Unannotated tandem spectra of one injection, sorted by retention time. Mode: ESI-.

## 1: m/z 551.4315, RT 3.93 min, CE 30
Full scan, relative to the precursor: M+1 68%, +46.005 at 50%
97.066 66
113.061 100
255.918 70
369.801 70
425.718 71

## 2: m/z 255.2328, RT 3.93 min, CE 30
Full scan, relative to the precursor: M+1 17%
255.161 1
255.200 4
255.233 100
255.304 1

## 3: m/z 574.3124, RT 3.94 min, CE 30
61.988 33
284.976 56
295.265 100
296.267 20
353.036 46
492.310 52
496.119 28

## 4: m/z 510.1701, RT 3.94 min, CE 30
59.014 5
85.086 5
293.072 7
294.072 6
425.075 8
426.077 37
494.141 100
495.134 14
510.176 23

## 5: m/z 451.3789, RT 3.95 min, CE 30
59.014 18
96.016 9
219.053 13
234.754 11
293.069 15
342.756 10
451.384 100

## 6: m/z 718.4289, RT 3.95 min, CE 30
141.056 100
295.265 50
376.060 31
492.327 32

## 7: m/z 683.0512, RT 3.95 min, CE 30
303.235 100
502.995 63

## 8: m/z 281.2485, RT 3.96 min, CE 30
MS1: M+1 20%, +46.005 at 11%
281.141 1
281.165 1
281.182 1
281.249 100
281.312 1
281.330 1

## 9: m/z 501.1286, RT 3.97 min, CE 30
59.014 72
185.182 15
284.975 22
353.037 20
425.077 100
441.105 33

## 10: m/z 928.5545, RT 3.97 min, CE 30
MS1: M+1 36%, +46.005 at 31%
281.249 100
456.369 15
559.773 14
854.515 27

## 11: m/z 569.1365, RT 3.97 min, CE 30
180.034 7
353.036 41
421.103 12
493.139 7
569.136 100

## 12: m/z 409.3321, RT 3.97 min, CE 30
107.182 88
109.774 100
131.028 85
146.253 95
146.619 95

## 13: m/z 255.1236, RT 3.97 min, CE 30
254.221 1
255.124 1
255.161 1
255.201 4
255.233 100
255.301 1

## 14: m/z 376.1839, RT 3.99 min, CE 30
291.091 21
292.092 71
359.154 6
360.096 3
360.155 100
360.215 3
361.152 4
376.188 5

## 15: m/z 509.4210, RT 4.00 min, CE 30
82.941 7
283.263 8
284.269 15
293.072 12
425.079 44
426.076 9
491.411 7
493.139 100
494.141 21
509.423 81

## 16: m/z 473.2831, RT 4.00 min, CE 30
59.014 30
60.028 6
87.009 7
473.283 100

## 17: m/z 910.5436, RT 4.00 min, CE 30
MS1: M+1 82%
279.235 47
281.248 100
305.247 22
426.987 18
836.506 58

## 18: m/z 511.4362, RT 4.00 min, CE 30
59.014 27
113.062 13
427.073 17
495.140 56
511.440 100

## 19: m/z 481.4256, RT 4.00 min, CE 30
59.014 30
61.989 23
78.934 12
283.264 30
284.268 100
307.188 11
481.433 87

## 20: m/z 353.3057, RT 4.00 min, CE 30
68.014 11
78.103 11
103.911 9
258.105 10
353.309 100

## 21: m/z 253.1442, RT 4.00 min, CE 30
209.155 100

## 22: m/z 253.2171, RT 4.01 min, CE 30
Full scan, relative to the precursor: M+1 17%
209.153 1
253.217 100

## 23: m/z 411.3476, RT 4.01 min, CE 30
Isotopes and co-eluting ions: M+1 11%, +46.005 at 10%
59.014 7
65.082 7
107.955 5
223.790 4
288.020 5
393.339 12
411.351 100

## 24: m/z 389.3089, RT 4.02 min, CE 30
59.014 100
68.342 5
86.220 4
87.009 6
122.515 4
363.700 6

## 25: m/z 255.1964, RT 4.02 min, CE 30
254.221 1
255.161 1
255.199 4
255.233 100

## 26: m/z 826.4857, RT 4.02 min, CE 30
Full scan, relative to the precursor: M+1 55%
88.919 27
152.996 28
262.190 24
281.250 60
826.493 100

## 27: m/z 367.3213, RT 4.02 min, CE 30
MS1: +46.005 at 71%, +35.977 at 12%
161.185 15
216.930 13
231.838 14
367.325 100

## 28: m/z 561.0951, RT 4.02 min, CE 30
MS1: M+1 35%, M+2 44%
61.988 21
62.927 13
100.878 13
114.980 13
139.892 14
501.074 100
519.080 30

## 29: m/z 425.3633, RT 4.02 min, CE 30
59.014 23
196.146 15
217.241 14
234.039 15
280.851 15
286.908 12
325.152 14
339.286 17
366.817 17
425.361 100

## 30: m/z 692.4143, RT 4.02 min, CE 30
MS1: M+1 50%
115.040 100
201.941 18
295.264 23
312.892 21
389.740 17
430.178 22
507.867 17

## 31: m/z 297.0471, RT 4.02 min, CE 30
59.014 66
64.951 48
97.065 49
215.089 61
253.253 100

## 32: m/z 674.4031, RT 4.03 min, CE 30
95.050 100
135.938 30
165.925 30
171.067 44
281.250 58
295.264 87
674.393 39

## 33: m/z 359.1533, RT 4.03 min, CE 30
59.014 68
87.009 16
259.230 8
359.154 100

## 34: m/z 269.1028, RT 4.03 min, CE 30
135.005 100

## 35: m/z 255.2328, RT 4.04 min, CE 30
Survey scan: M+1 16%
255.162 1
255.201 3
255.233 100
255.287 1
255.304 1

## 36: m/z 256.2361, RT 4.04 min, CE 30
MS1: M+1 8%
225.930 2
256.236 100

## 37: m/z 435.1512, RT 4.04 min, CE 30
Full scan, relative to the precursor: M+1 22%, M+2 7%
59.014 7
104.083 3
123.914 3
255.233 7
291.092 4
346.086 3
359.154 4
359.857 4
419.120 6
435.152 100

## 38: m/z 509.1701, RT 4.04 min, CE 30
59.014 34
59.948 26
72.077 25
255.236 26
283.266 56
284.268 40
372.913 31
425.079 48
491.408 44
493.140 100

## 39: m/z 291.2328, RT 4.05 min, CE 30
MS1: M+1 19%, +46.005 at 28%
59.014 4
291.233 100

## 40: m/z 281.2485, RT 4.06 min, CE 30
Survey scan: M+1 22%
281.141 1
281.165 1
281.183 1
281.249 100
281.311 1
281.330 1

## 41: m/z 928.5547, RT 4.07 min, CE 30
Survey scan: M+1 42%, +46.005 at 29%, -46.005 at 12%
133.149 8
152.996 11
162.826 7
167.106 9
168.044 12
281.249 100
325.709 8
854.542 7

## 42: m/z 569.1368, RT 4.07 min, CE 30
228.131 11
261.841 12
284.974 12
353.037 57
372.066 11
421.103 13
423.399 15
569.138 100

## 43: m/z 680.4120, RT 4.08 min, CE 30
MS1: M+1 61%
109.066 100
115.040 48
153.056 86
269.250 99
283.268 39
291.092 44
303.234 81
304.237 59
360.152 43
680.403 44

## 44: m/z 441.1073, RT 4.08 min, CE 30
59.014 20
61.988 16
65.990 17
138.944 14
180.052 14
225.007 22
233.782 15
363.206 15
421.365 16
426.078 100

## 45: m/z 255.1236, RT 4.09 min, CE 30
255.124 1
255.161 1
255.201 4
255.233 100

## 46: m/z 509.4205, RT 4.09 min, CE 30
61.988 6
111.981 5
132.987 5
151.164 5
412.810 5
425.083 7
491.407 7
493.141 14
494.145 6
509.422 100

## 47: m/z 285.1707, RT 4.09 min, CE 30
59.014 100
61.906 35
87.009 38
267.198 65
285.174 76

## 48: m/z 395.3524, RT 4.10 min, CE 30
64.836 62
84.753 70
159.825 82
251.595 70
313.274 100
331.603 73

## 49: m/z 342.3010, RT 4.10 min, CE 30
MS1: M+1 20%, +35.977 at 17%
59.014 100
70.030 90
73.030 42
148.901 44
232.040 47
294.282 49
310.276 44

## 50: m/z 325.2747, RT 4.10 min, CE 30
68.630 17
118.210 15
145.005 16
325.277 100

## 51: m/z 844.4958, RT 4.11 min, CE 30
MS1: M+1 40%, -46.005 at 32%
174.140 41
196.039 48
283.264 79
285.149 34
304.109 34
330.216 35
464.315 66
844.505 100

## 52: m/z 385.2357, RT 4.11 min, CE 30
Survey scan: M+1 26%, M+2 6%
59.014 29
65.076 4
103.055 5
259.243 8
303.233 100
385.240 6

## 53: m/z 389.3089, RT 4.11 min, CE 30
58.550 3
59.014 100
87.009 6
119.062 4
155.527 4
178.490 3
202.375 3

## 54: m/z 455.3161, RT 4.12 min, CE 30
59.014 69
62.074 26
162.862 28
210.822 28
329.245 28
395.355 50
396.728 30
421.368 76
437.364 100
455.310 37

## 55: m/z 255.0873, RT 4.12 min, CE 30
254.220 1
255.161 1
255.201 4
255.233 100
255.301 1

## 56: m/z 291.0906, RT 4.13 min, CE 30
59.014 53
61.988 39
92.866 34
291.091 100

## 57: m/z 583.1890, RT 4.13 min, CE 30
87.009 21
95.874 21
99.908 21
111.023 23
283.265 44
293.070 100

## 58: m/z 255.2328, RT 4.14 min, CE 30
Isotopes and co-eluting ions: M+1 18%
255.161 1
255.200 4
255.233 100
255.287 1
255.303 1

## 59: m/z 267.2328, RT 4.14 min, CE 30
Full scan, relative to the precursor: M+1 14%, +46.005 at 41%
235.139 5
267.233 100

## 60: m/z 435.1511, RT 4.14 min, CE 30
55.956 8
57.035 9
59.014 11
79.108 8
113.060 9
255.234 24
435.153 100

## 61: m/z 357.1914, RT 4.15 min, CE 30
59.014 100
87.009 57
143.071 56
357.189 52

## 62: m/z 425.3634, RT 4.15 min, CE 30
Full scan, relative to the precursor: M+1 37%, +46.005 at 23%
62.010 81
65.638 86
72.000 100
101.636 89
127.422 98
423.621 98

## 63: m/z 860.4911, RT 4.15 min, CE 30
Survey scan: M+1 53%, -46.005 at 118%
281.248 51
283.265 100
411.755 38
536.650 48

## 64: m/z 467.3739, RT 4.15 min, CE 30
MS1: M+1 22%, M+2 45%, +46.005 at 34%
59.014 25
287.866 15
467.373 100

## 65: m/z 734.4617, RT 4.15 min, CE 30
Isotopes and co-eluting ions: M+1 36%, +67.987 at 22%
126.050 10
157.087 100
185.236 9
295.265 37
410.963 10
660.416 18

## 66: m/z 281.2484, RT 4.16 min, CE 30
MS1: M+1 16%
281.140 1
281.180 1
281.248 100
281.331 1

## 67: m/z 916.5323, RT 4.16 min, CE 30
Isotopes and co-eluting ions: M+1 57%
168.044 13
224.070 12
257.227 22
267.234 7
271.207 8
287.168 6
301.218 100
302.220 6
315.197 16
796.462 7

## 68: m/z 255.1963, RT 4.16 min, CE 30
255.163 1
255.200 4
255.233 100
255.304 1

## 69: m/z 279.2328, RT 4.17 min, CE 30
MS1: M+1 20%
279.153 1
279.233 100
279.314 1

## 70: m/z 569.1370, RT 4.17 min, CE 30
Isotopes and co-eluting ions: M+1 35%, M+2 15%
61.988 7
278.162 5
284.976 13
353.036 46
417.276 4
421.102 10
553.109 7
569.138 100

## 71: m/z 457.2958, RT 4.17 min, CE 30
59.014 37
128.969 7
153.094 7
221.155 100

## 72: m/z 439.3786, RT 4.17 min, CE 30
59.014 19
212.985 16
213.092 15
214.951 14
225.009 15
267.183 13
381.338 25
439.382 100

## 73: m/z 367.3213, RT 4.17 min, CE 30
50.226 98
95.419 99
115.716 100

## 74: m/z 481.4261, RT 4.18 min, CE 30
58.900 3
196.039 9
214.050 4
272.210 4
283.264 29
284.268 100
284.306 6
285.274 6
423.386 5
481.430 30

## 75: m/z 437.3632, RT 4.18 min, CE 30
59.014 24
99.046 18
253.021 17
265.913 15
437.370 100

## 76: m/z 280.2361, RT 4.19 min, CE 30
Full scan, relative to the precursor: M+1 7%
279.233 3
280.236 100

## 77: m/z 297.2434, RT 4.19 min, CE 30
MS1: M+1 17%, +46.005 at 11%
291.287 4
297.243 100

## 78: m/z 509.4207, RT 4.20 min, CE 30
59.014 9
425.077 15
491.410 9
493.141 35
494.138 13
509.422 100

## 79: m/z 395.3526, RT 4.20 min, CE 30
91.008 99
107.869 99
211.997 97
265.846 100

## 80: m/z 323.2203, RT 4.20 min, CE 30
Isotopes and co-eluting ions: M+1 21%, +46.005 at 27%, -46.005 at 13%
59.014 11
180.010 9
241.217 100
323.221 20

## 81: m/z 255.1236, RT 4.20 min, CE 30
255.161 1
255.201 4
255.233 100
255.287 1
255.304 1

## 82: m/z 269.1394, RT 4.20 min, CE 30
59.014 100

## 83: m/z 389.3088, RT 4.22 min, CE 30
59.014 100
87.009 4
379.209 2

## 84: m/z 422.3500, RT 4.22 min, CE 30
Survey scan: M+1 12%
54.193 5
59.014 100
61.988 6
66.602 5

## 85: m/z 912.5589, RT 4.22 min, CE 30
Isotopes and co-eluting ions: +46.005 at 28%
152.996 27
281.250 100
303.233 42
349.202 31
501.130 29
571.411 30
838.529 58

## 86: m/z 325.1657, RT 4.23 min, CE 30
279.233 88
281.213 100
315.669 94

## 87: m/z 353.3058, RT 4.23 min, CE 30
82.121 16
90.223 15
243.358 17
299.396 14
353.309 100

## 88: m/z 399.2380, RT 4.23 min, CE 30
50.973 32
59.014 74
77.555 34
194.416 31
205.752 34
220.531 34
399.236 100

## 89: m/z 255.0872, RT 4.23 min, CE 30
255.161 1
255.201 4
255.233 100
255.304 1

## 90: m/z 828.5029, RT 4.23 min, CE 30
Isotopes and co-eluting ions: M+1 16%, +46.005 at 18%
140.013 37
145.053 31
196.178 30
281.250 83
283.263 69
318.260 33
643.491 37
743.952 29
810.493 55
828.495 100

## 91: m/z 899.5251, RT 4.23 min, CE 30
301.219 100
317.214 69
516.046 25
826.514 88
827.508 35

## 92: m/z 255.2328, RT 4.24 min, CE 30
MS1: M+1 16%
255.161 1
255.200 4
255.233 100
255.287 1
255.303 1

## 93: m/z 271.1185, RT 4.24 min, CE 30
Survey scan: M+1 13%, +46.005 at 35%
59.014 37
79.951 16
87.009 20
99.044 17
183.103 16
253.182 19
271.121 100

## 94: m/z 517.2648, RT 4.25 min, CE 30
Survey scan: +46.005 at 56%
59.014 100
74.024 33
222.076 37
337.104 38

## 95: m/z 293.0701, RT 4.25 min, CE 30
59.014 12
185.209 10
193.160 22
252.243 12
293.070 100

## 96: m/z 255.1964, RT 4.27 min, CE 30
255.161 1
255.201 4
255.233 100
255.303 1

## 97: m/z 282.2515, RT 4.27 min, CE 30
52.992 5
99.044 5
237.867 5
282.251 100

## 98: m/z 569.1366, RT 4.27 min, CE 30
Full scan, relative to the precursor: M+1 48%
167.912 11
304.819 12
306.358 11
353.038 41
359.216 10
421.101 17
462.165 11
523.889 12
569.137 100

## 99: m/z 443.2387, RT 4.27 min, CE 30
57.035 26
59.014 81
99.046 27
141.017 29
167.053 26
212.882 31
279.234 100
361.236 56

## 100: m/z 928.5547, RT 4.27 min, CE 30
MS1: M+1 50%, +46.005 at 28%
110.896 11
141.121 11
152.997 10
213.950 11
279.233 10
281.249 100
417.242 14
871.743 11
906.585 10

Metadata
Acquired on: Thermo Orbitrap ID-X Tribrid
Run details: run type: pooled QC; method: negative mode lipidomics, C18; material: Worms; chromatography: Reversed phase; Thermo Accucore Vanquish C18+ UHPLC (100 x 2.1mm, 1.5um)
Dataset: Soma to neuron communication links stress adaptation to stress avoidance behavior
